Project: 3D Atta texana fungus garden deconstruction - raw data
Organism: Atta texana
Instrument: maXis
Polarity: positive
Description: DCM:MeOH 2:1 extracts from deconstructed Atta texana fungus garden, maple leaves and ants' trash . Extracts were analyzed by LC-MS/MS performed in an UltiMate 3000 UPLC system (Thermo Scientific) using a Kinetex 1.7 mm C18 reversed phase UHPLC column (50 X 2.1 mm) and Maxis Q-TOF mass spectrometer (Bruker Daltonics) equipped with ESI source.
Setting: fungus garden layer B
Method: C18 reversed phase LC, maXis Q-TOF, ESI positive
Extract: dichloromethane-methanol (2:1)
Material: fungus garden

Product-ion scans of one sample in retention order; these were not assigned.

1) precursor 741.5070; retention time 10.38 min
picco 108.083: 3; picco 150.063: 3; picco 177.168: 3; picco 223.101: 3; picco 324.255: 3; picco 329.324: 5; picco 352.239: 6; picco 370.255: 3; picco 378.296: 4; picco 380.320: 3; picco 387.308: 4; picco 391.281: 4; picco 420.243: 4; picco 421.325: 3; picco 473.335: 3; picco 480.372: 8; picco 701.568: 3; picco 741.508: 100

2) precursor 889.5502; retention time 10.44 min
picco 539.240: 100; picco 540.242: 31; picco 551.237: 26; picco 552.239: 10; picco 583.230: 13; picco 593.276: 55; picco 594.284: 28; picco 595.289: 10; picco 609.269: 12; picco 610.235: 15; picco 611.252: 74; picco 612.256: 32; picco 615.250: 30; picco 616.266: 9; picco 886.652: 14; picco 887.543: 15; picco 887.584: 13; picco 889.540: 39

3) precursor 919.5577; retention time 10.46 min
picco 477.256: 26; picco 506.266: 27; picco 507.271: 17; picco 520.253: 16; picco 535.254: 30; picco 536.238: 35; picco 563.254: 27; picco 564.266: 24; picco 578.291: 52; picco 579.294: 27; picco 591.261: 21; picco 610.279: 17; picco 622.272: 37; picco 623.279: 18; picco 901.555: 43; picco 902.553: 30; picco 917.534: 22; picco 919.556: 100

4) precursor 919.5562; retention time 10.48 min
picco 477.266: 39; picco 506.265: 29; picco 507.271: 18; picco 535.244: 18; picco 536.242: 20; picco 549.253: 20; picco 563.266: 48; picco 578.288: 99; picco 579.294: 26; picco 591.261: 31; picco 604.265: 29; picco 609.262: 18; picco 622.278: 47; picco 623.284: 22; picco 651.284: 24; picco 901.542: 30; picco 902.542: 31; picco 919.553: 100

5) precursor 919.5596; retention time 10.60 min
picco 476.259: 6; picco 531.243: 16; picco 552.271: 6; picco 559.242: 12; picco 560.250: 6; picco 579.263: 7; picco 591.259: 100; picco 592.267: 47; picco 593.267: 6; picco 607.254: 9; picco 639.282: 13; picco 659.275: 10; picco 660.281: 6; picco 677.300: 37; picco 678.301: 15; picco 885.564: 7; picco 917.565: 10; picco 919.560: 14

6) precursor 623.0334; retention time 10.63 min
picco 207.075: 8; picco 250.932: 7; picco 270.983: 8; picco 291.939: 7; picco 309.948: 11; picco 311.952: 15; picco 330.940: 7; picco 331.954: 20; picco 393.973: 17; picco 413.979: 22; picco 415.970: 9; picco 455.984: 8; picco 475.993: 20; picco 477.993: 26; picco 540.005: 100; picco 541.018: 10; picco 558.022: 11; picco 623.032: 63

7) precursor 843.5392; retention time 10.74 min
picco 132.982: 5; picco 233.159: 6; picco 261.188: 5; picco 314.086: 4; picco 324.272: 5; picco 375.116: 6; picco 397.062: 5; picco 397.317: 4; picco 402.288: 4; picco 466.361: 4; picco 503.247: 60; picco 504.241: 18; picco 521.262: 22; picco 565.240: 100; picco 566.246: 41; picco 567.240: 9; picco 664.629: 5; picco 843.535: 10

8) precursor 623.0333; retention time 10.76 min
picco 123.994: 14; picco 207.963: 16; picco 274.924: 22; picco 282.278: 21; picco 289.938: 26; picco 291.938: 16; picco 333.953: 16; picco 353.950: 18; picco 371.969: 17; picco 393.974: 25; picco 413.974: 13; picco 415.973: 38; picco 455.985: 38; picco 477.983: 37; picco 478.993: 18; picco 540.008: 98; picco 558.014: 62; picco 623.033: 100

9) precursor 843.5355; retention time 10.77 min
picco 123.076: 5; picco 246.156: 5; picco 251.088: 5; picco 253.180: 5; picco 288.214: 5; picco 308.234: 6; picco 448.343: 4; picco 501.329: 4; picco 503.245: 78; picco 504.245: 23; picco 521.258: 11; picco 565.243: 100; picco 566.253: 36; picco 567.255: 13; picco 785.592: 6; picco 789.560: 5; picco 840.639: 8; picco 843.537: 6

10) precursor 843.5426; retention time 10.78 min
picco 215.188: 7; picco 407.378: 6; picco 461.198: 6; picco 477.345: 6; picco 485.138: 5; picco 491.218: 8; picco 503.243: 55; picco 504.244: 19; picco 519.239: 5; picco 521.245: 12; picco 565.245: 100; picco 566.244: 62; picco 567.243: 8; picco 568.258: 6; picco 676.595: 6; picco 840.631: 6; picco 843.541: 8

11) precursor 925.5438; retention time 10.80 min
picco 226.942: 7; picco 539.237: 25; picco 542.224: 16; picco 597.250: 20; picco 605.244: 9; picco 613.228: 8; picco 647.252: 8; picco 658.262: 9; picco 682.296: 13; picco 683.200: 9; picco 683.275: 100; picco 684.276: 58; picco 685.281: 16; picco 801.532: 10; picco 802.546: 9; picco 907.523: 17; picco 923.540: 9; picco 925.535: 20

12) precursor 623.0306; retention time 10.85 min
picco 125.989: 12; picco 158.961: 6; picco 203.071: 7; picco 227.996: 7; picco 245.222: 9; picco 309.947: 7; picco 312.947: 7; picco 351.963: 16; picco 413.982: 8; picco 416.950: 8; picco 455.982: 16; picco 476.000: 11; picco 477.992: 17; picco 540.014: 58; picco 541.017: 13; picco 558.019: 28; picco 621.426: 6; picco 623.032: 100

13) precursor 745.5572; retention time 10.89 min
picco 97.068: 5; picco 123.045: 3; picco 137.139: 4; picco 257.061: 4; picco 259.150: 3; picco 351.213: 5; picco 401.231: 3; picco 423.339: 3; picco 444.280: 4; picco 504.287: 3; picco 521.304: 8; picco 522.296: 4; picco 633.323: 4; picco 633.427: 18; picco 634.439: 4; picco 635.444: 6; picco 729.567: 4; picco 745.557: 100

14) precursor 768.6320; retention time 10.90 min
picco 102.126: 6; picco 136.049: 7; picco 149.062: 15; picco 177.055: 16; picco 193.052: 9; picco 195.004: 16; picco 195.068: 16; picco 221.044: 32; picco 222.054: 8; picco 239.014: 7; picco 239.053: 100; picco 240.056: 12; picco 241.066: 11; picco 257.066: 25; picco 258.071: 16; picco 369.185: 17; picco 563.233: 6; picco 573.477: 5

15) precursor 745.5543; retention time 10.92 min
picco 119.088: 7; picco 162.141: 5; picco 185.083: 4; picco 219.217: 5; picco 221.052: 8; picco 237.212: 6; picco 261.223: 4; picco 261.266: 5; picco 295.182: 5; picco 305.172: 4; picco 319.228: 4; picco 409.181: 5; picco 521.310: 16; picco 547.220: 5; picco 633.435: 30; picco 634.445: 8; picco 743.549: 4; picco 745.557: 100

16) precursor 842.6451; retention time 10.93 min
picco 164.066: 6; picco 192.901: 5; picco 203.103: 6; picco 219.139: 5; picco 437.096: 6; picco 503.250: 6; picco 544.413: 5; picco 567.247: 5; picco 618.412: 5; picco 715.563: 6; picco 730.535: 5; picco 731.541: 5; picco 734.521: 5; picco 734.560: 5; picco 771.572: 4; picco 840.635: 17; picco 842.646: 100

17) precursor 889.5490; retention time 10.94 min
picco 505.225: 4; picco 517.236: 5; picco 533.223: 16; picco 534.222: 11; picco 551.237: 8; picco 561.216: 11; picco 562.212: 6; picco 592.271: 4; picco 593.240: 100; picco 594.240: 41; picco 595.246: 7; picco 609.271: 5; picco 610.230: 8; picco 611.250: 45; picco 612.252: 21; picco 613.252: 4; picco 871.523: 4; picco 887.572: 16

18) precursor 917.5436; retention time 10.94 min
picco 503.245: 11; picco 515.230: 9; picco 517.222: 14; picco 535.242: 12; picco 551.222: 13; picco 552.233: 37; picco 553.229: 9; picco 579.214: 27; picco 580.229: 23; picco 595.252: 18; picco 607.257: 11; picco 619.217: 14; picco 621.228: 22; picco 639.238: 100; picco 640.244: 39; picco 899.546: 17; picco 901.545: 15; picco 917.545: 21

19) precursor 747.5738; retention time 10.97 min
picco 113.061: 4; picco 135.967: 2; picco 163.105: 3; picco 164.111: 3; picco 241.073: 6; picco 255.230: 3; picco 320.249: 3; picco 333.283: 3; picco 365.199: 3; picco 467.303: 3; picco 521.306: 6; picco 523.315: 5; picco 633.436: 11; picco 635.444: 13; picco 636.445: 7; picco 745.425: 3; picco 745.560: 32; picco 747.574: 100

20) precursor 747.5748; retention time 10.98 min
picco 209.154: 2; picco 223.052: 2; picco 325.203: 2; picco 349.197: 2; picco 410.188: 2; picco 463.218: 4; picco 521.298: 4; picco 523.316: 4; picco 529.346: 3; picco 633.435: 12; picco 634.435: 6; picco 635.452: 28; picco 636.452: 12; picco 637.453: 3; picco 745.403: 3; picco 745.559: 15; picco 745.679: 3; picco 747.579: 100

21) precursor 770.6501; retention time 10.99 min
picco 107.090: 4; picco 151.080: 9; picco 169.050: 8; picco 179.069: 9; picco 184.079: 5; picco 213.077: 5; picco 221.048: 12; picco 223.060: 16; picco 239.054: 12; picco 241.070: 100; picco 242.079: 8; picco 257.066: 8; picco 259.084: 20; picco 301.216: 5; picco 369.180: 5; picco 371.203: 7; picco 581.360: 4; picco 705.571: 4

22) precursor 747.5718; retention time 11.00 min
picco 141.057: 2; picco 177.107: 2; picco 197.079: 2; picco 235.101: 2; picco 299.076: 3; picco 347.190: 3; picco 411.197: 3; picco 522.337: 2; picco 523.331: 7; picco 524.330: 4; picco 633.438: 2; picco 635.448: 18; picco 636.457: 12; picco 637.456: 5; picco 744.603: 2; picco 745.425: 3; picco 745.560: 15; picco 747.573: 100

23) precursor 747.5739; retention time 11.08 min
picco 110.102: 3; picco 125.062: 3; picco 148.998: 2; picco 195.002: 2; picco 240.099: 2; picco 241.073: 5; picco 411.204: 3; picco 423.370: 2; picco 443.363: 2; picco 493.327: 4; picco 521.317: 5; picco 522.309: 6; picco 523.327: 6; picco 633.424: 8; picco 635.447: 18; picco 636.445: 8; picco 745.557: 28; picco 747.572: 100

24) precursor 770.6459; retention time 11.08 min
picco 121.065: 6; picco 123.125: 7; picco 141.057: 9; picco 151.075: 14; picco 184.074: 6; picco 195.000: 10; picco 195.063: 9; picco 197.081: 16; picco 221.047: 8; picco 224.059: 7; picco 239.057: 23; picco 241.069: 100; picco 242.072: 8; picco 243.080: 6; picco 257.068: 8; picco 259.078: 11; picco 357.139: 6; picco 561.207: 6

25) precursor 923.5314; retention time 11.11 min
picco 496.209: 3; picco 526.222: 4; picco 551.211: 25; picco 552.201: 9; picco 553.216: 5; picco 554.203: 4; picco 554.242: 4; picco 569.214: 15; picco 570.218: 7; picco 571.209: 5; picco 595.190: 10; picco 601.248: 4; picco 627.213: 13; picco 628.220: 10; picco 645.229: 100; picco 646.231: 31; picco 647.240: 10; picco 923.531: 29

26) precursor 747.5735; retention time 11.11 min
picco 190.124: 6; picco 303.053: 7; picco 349.200: 5; picco 409.182: 6; picco 493.183: 5; picco 521.309: 25; picco 633.436: 24; picco 634.430: 21; picco 635.395: 5; picco 635.435: 10; picco 727.591: 6; picco 745.553: 100; picco 747.573: 54

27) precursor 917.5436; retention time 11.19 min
picco 566.949: 5; picco 574.232: 5; picco 607.239: 7; picco 621.233: 33; picco 622.233: 18; picco 623.235: 7; picco 639.246: 100; picco 640.252: 29; picco 641.250: 12; picco 917.556: 29

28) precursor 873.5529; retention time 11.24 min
picco 503.246: 4; picco 504.257: 2; picco 517.222: 2; picco 535.235: 53; picco 536.235: 15; picco 537.239: 3; picco 593.267: 3; picco 594.247: 25; picco 595.256: 100; picco 596.256: 35; picco 597.263: 6; picco 873.554: 53

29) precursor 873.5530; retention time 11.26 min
picco 535.232: 59; picco 536.233: 19; picco 537.240: 3; picco 567.270: 2; picco 594.247: 28; picco 595.253: 100; picco 596.257: 30; picco 597.263: 6; picco 873.551: 45

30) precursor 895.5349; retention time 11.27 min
picco 526.201: 3; picco 540.204: 3; picco 541.222: 100; picco 542.224: 27; picco 543.226: 10; picco 544.224: 2; picco 585.195: 3; picco 616.229: 3; picco 617.234: 24; picco 618.250: 9; picco 619.238: 4; picco 655.274: 2; picco 861.624: 2; picco 891.577: 6; picco 895.540: 12

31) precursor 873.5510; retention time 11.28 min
picco 368.207: 2; picco 480.326: 3; picco 481.335: 4; picco 482.336: 2; picco 503.242: 4; picco 535.234: 58; picco 536.237: 16; picco 537.236: 3; picco 567.265: 4; picco 594.247: 27; picco 595.256: 100; picco 596.260: 36; picco 597.262: 5; picco 611.480: 2; picco 873.552: 40

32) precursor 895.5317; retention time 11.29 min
picco 428.149: 4; picco 500.332: 4; picco 540.215: 4; picco 541.221: 100; picco 542.226: 27; picco 543.228: 7; picco 573.241: 4; picco 616.228: 5; picco 617.232: 18; picco 619.234: 4; picco 693.314: 3; picco 873.577: 3; picco 891.604: 5; picco 892.582: 4; picco 895.533: 14

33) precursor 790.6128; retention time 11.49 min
picco 120.988: 11; picco 146.018: 6; picco 177.111: 6; picco 198.985: 6; picco 312.295: 6; picco 333.201: 6; picco 420.265: 18; picco 421.277: 7; picco 613.531: 5; picco 722.630: 100; picco 723.630: 52; picco 724.638: 14; picco 750.653: 5; picco 787.160: 6; picco 787.515: 5

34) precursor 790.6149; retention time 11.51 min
picco 125.837: 4; picco 146.021: 9; picco 176.030: 4; picco 187.034: 4; picco 195.003: 5; picco 340.297: 4; picco 384.250: 4; picco 386.377: 3; picco 418.386: 4; picco 420.269: 26; picco 421.273: 8; picco 722.629: 100; picco 723.633: 49; picco 724.634: 11

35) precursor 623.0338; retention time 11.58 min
picco 125.998: 13; picco 204.975: 21; picco 248.988: 15; picco 267.942: 15; picco 311.942: 11; picco 331.952: 17; picco 351.957: 19; picco 352.957: 13; picco 415.958: 13; picco 457.977: 12; picco 475.999: 19; picco 477.999: 29; picco 540.010: 68; picco 541.010: 13; picco 558.017: 23; picco 619.525: 14; picco 620.527: 14; picco 623.026: 100

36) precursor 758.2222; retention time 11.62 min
picco 149.044: 15; picco 167.055: 41; picco 225.043: 29; picco 239.094: 37; picco 281.048: 18; picco 299.061: 100; picco 300.059: 18; picco 301.057: 11; picco 341.018: 13; picco 344.984: 12; picco 355.069: 20; picco 359.028: 49; picco 360.030: 13; picco 361.029: 13; picco 415.034: 30; picco 417.036: 18; picco 429.088: 15; picco 503.110: 12

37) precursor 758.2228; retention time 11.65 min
picco 149.047: 17; picco 167.056: 32; picco 169.054: 15; picco 223.066: 15; picco 225.042: 23; picco 239.095: 60; picco 240.095: 17; picco 281.050: 15; picco 285.006: 17; picco 299.063: 100; picco 300.062: 34; picco 301.057: 33; picco 344.979: 17; picco 355.067: 20; picco 359.031: 80; picco 360.025: 23; picco 361.026: 23; picco 415.035: 32

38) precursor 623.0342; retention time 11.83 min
picco 125.101: 12; picco 126.000: 14; picco 239.092: 12; picco 289.940: 16; picco 290.930: 17; picco 329.955: 13; picco 393.983: 21; picco 395.962: 12; picco 413.959: 12; picco 475.996: 17; picco 477.988: 29; picco 478.987: 19; picco 540.005: 100; picco 541.007: 18; picco 541.045: 11; picco 558.017: 30; picco 559.015: 12; picco 623.034: 60

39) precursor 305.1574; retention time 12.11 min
picco 220.121: 3; picco 260.198: 4; picco 303.138: 12; picco 303.179: 4; picco 305.159: 100

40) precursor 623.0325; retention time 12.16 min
picco 125.993: 14; picco 289.942: 15; picco 309.956: 9; picco 329.958: 9; picco 331.952: 10; picco 351.963: 10; picco 393.971: 23; picco 395.961: 7; picco 413.971: 12; picco 415.972: 15; picco 455.987: 21; picco 457.982: 13; picco 475.991: 20; picco 477.990: 46; picco 540.006: 100; picco 541.008: 10; picco 558.013: 39; picco 623.031: 98

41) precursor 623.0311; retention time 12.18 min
picco 287.949: 11; picco 289.943: 6; picco 292.922: 6; picco 309.948: 7; picco 331.955: 9; picco 333.952: 7; picco 351.959: 8; picco 393.972: 26; picco 395.969: 7; picco 413.974: 15; picco 415.973: 17; picco 455.985: 23; picco 475.998: 23; picco 477.991: 40; picco 540.006: 85; picco 541.011: 13; picco 558.016: 29; picco 623.032: 100

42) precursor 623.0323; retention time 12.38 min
picco 287.947: 7; picco 289.943: 6; picco 290.926: 6; picco 331.953: 11; picco 351.958: 9; picco 353.952: 7; picco 393.972: 18; picco 395.970: 6; picco 413.975: 14; picco 415.971: 18; picco 455.985: 24; picco 475.993: 24; picco 477.989: 46; picco 478.985: 6; picco 540.005: 100; picco 541.007: 13; picco 558.016: 34; picco 623.032: 75

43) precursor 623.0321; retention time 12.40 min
picco 289.943: 7; picco 290.929: 6; picco 309.950: 5; picco 331.954: 11; picco 333.947: 5; picco 351.959: 9; picco 353.957: 5; picco 393.970: 20; picco 413.977: 15; picco 415.972: 16; picco 455.986: 18; picco 457.982: 7; picco 475.992: 22; picco 477.988: 43; picco 540.006: 100; picco 541.007: 12; picco 558.016: 32; picco 623.030: 88

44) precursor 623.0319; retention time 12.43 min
picco 125.992: 4; picco 287.947: 4; picco 289.943: 7; picco 331.954: 8; picco 351.962: 8; picco 353.952: 5; picco 393.969: 19; picco 413.976: 14; picco 415.974: 12; picco 455.986: 23; picco 457.984: 6; picco 475.996: 24; picco 477.989: 43; picco 478.989: 5; picco 540.007: 100; picco 541.009: 13; picco 558.016: 32; picco 623.033: 100

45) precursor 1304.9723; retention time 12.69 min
picco 282.882: 5; picco 622.024: 21; picco 623.025: 5; picco 683.952: 9; picco 685.961: 5; picco 701.960: 100; picco 702.970: 18; picco 703.952: 25; picco 704.958: 6; picco 711.955: 10; picco 713.960: 6; picco 724.969: 10; picco 794.121: 6; picco 842.310: 6; picco 851.913: 5; picco 899.876: 6; picco 1082.998: 6; picco 1304.979: 24

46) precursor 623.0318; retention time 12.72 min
picco 269.938: 5; picco 287.948: 6; picco 289.943: 7; picco 331.954: 12; picco 351.957: 8; picco 353.956: 5; picco 393.970: 20; picco 413.977: 17; picco 415.972: 15; picco 455.987: 21; picco 457.983: 7; picco 475.995: 21; picco 477.988: 38; picco 478.988: 5; picco 540.007: 100; picco 541.008: 11; picco 558.017: 31; picco 623.033: 87

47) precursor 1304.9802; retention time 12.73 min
picco 217.115: 6; picco 263.928: 6; picco 600.804: 5; picco 622.033: 27; picco 684.961: 8; picco 685.945: 10; picco 701.959: 100; picco 702.967: 11; picco 703.959: 31; picco 704.971: 7; picco 711.950: 12; picco 726.965: 10; picco 929.495: 5; picco 968.289: 6; picco 993.561: 5; picco 1049.039: 6; picco 1191.537: 7; picco 1304.975: 19

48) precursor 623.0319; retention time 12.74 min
picco 287.948: 6; picco 289.943: 7; picco 290.928: 6; picco 331.953: 14; picco 351.961: 9; picco 373.963: 5; picco 393.971: 24; picco 413.977: 15; picco 415.972: 13; picco 455.987: 20; picco 457.983: 6; picco 475.994: 23; picco 477.989: 39; picco 478.989: 5; picco 540.006: 100; picco 541.008: 11; picco 558.017: 31; picco 623.032: 89

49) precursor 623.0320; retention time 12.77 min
picco 269.938: 7; picco 289.943: 8; picco 290.929: 6; picco 331.955: 16; picco 351.959: 9; picco 373.963: 6; picco 393.972: 29; picco 395.968: 6; picco 413.979: 16; picco 415.973: 17; picco 455.989: 24; picco 457.984: 8; picco 475.994: 24; picco 477.990: 41; picco 540.008: 100; picco 541.010: 14; picco 558.018: 32; picco 623.031: 83

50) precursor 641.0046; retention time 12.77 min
picco 167.999: 30; picco 171.022: 34; picco 204.172: 34; picco 250.935: 51; picco 285.948: 28; picco 324.932: 47; picco 481.078: 29; picco 496.903: 36; picco 505.898: 28; picco 513.597: 38; picco 516.733: 30; picco 559.322: 31; picco 576.605: 32; picco 596.632: 36; picco 602.036: 100; picco 603.023: 30; picco 622.030: 81; picco 624.052: 37

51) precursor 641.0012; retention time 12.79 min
picco 246.867: 14; picco 250.897: 19; picco 256.896: 18; picco 360.868: 18; picco 446.782: 14; picco 460.746: 14; picco 460.997: 15; picco 474.848: 16; picco 497.862: 17; picco 525.368: 14; picco 533.218: 22; picco 540.017: 43; picco 540.772: 19; picco 578.754: 17; picco 602.021: 100; picco 622.034: 39; picco 637.085: 17; picco 640.997: 17

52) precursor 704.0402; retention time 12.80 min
picco 223.054: 6; picco 257.913: 6; picco 266.936: 6; picco 283.878: 6; picco 475.733: 6; picco 530.130: 6; picco 540.009: 6; picco 541.003: 8; picco 558.705: 6; picco 575.055: 6; picco 582.760: 5; picco 598.736: 6; picco 600.791: 8; picco 602.023: 11; picco 622.036: 15; picco 644.007: 100; picco 645.016: 10; picco 646.023: 9

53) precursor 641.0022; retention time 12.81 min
picco 123.118: 21; picco 247.964: 20; picco 394.821: 20; picco 423.849: 17; picco 429.268: 26; picco 439.229: 19; picco 510.236: 17; picco 549.716: 17; picco 550.104: 20; picco 556.905: 28; picco 599.987: 17; picco 602.025: 100; picco 603.023: 45; picco 614.755: 17; picco 617.969: 18; picco 622.030: 21; picco 624.989: 17; picco 641.003: 20

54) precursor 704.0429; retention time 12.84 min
picco 133.971: 6; picco 154.980: 7; picco 266.911: 15; picco 279.045: 7; picco 444.858: 6; picco 468.840: 8; picco 498.861: 6; picco 520.834: 6; picco 544.278: 7; picco 564.728: 5; picco 582.025: 6; picco 602.015: 14; picco 617.648: 8; picco 622.022: 10; picco 643.946: 5; picco 644.010: 100; picco 645.005: 9; picco 685.953: 9

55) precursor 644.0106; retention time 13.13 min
picco 177.130: 5; picco 288.929: 10; picco 304.125: 5; picco 307.961: 6; picco 326.030: 7; picco 360.917: 10; picco 408.297: 7; picco 421.984: 7; picco 472.720: 5; picco 482.777: 7; picco 564.029: 6; picco 582.037: 6; picco 602.029: 29; picco 644.007: 100

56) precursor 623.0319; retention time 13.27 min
picco 289.943: 5; picco 290.927: 4; picco 291.939: 4; picco 329.961: 4; picco 331.953: 12; picco 351.959: 8; picco 373.963: 4; picco 393.970: 21; picco 413.975: 14; picco 415.972: 14; picco 455.986: 20; picco 457.984: 5; picco 475.994: 19; picco 477.989: 36; picco 540.006: 100; picco 541.008: 11; picco 558.017: 33; picco 623.032: 79

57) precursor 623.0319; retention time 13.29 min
picco 269.936: 5; picco 289.943: 8; picco 291.940: 4; picco 331.954: 10; picco 351.961: 10; picco 353.955: 4; picco 393.970: 23; picco 413.977: 14; picco 415.971: 13; picco 455.988: 19; picco 457.982: 6; picco 475.994: 21; picco 477.989: 35; picco 478.986: 5; picco 540.006: 100; picco 541.010: 12; picco 558.015: 34; picco 623.032: 95

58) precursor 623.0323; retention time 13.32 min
picco 289.943: 6; picco 290.930: 5; picco 331.952: 13; picco 351.960: 8; picco 353.956: 5; picco 393.971: 20; picco 395.966: 5; picco 413.976: 13; picco 415.973: 16; picco 455.987: 23; picco 457.983: 6; picco 475.994: 22; picco 477.990: 39; picco 540.006: 100; picco 541.011: 12; picco 558.016: 35; picco 559.020: 5; picco 623.033: 94

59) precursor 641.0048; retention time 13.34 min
picco 264.020: 21; picco 324.937: 16; picco 358.079: 21; picco 448.770: 18; picco 452.855: 18; picco 454.817: 17; picco 454.925: 17; picco 468.376: 22; picco 477.318: 20; picco 484.919: 19; picco 602.018: 100; picco 603.027: 24; picco 622.026: 26; picco 641.001: 43

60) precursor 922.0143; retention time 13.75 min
picco 156.025: 5; picco 176.048: 8; picco 257.053: 8; picco 283.970: 10; picco 301.132: 6; picco 305.240: 6; picco 620.682: 5; picco 622.027: 7; picco 639.120: 6; picco 644.026: 9; picco 756.627: 7; picco 773.906: 8; picco 818.664: 5; picco 922.011: 100

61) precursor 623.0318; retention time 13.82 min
picco 125.991: 5; picco 289.943: 6; picco 331.955: 11; picco 351.961: 9; picco 353.958: 5; picco 373.964: 6; picco 393.971: 22; picco 413.978: 12; picco 415.973: 14; picco 455.988: 23; picco 457.983: 7; picco 475.993: 25; picco 477.990: 40; picco 478.985: 4; picco 540.006: 100; picco 541.008: 13; picco 558.016: 34; picco 623.032: 85

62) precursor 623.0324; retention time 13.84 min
picco 289.944: 6; picco 331.954: 14; picco 351.961: 10; picco 353.958: 5; picco 393.971: 26; picco 395.967: 5; picco 411.984: 4; picco 413.976: 14; picco 415.973: 15; picco 455.988: 21; picco 457.983: 5; picco 475.994: 23; picco 477.990: 39; picco 540.007: 94; picco 541.008: 10; picco 558.016: 36; picco 559.019: 4; picco 623.032: 100

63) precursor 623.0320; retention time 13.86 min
picco 289.944: 6; picco 291.939: 5; picco 331.952: 12; picco 351.962: 8; picco 352.944: 4; picco 393.971: 21; picco 395.966: 5; picco 413.978: 15; picco 415.974: 13; picco 455.987: 18; picco 457.984: 7; picco 475.993: 22; picco 477.990: 37; picco 478.991: 5; picco 540.007: 100; picco 541.009: 9; picco 558.017: 31; picco 623.032: 91

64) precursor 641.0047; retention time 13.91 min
picco 275.110: 32; picco 303.124: 26; picco 311.004: 29; picco 337.100: 27; picco 368.931: 26; picco 409.936: 24; picco 492.304: 26; picco 495.281: 26; picco 531.870: 33; picco 587.820: 26; picco 602.012: 100; picco 641.014: 47
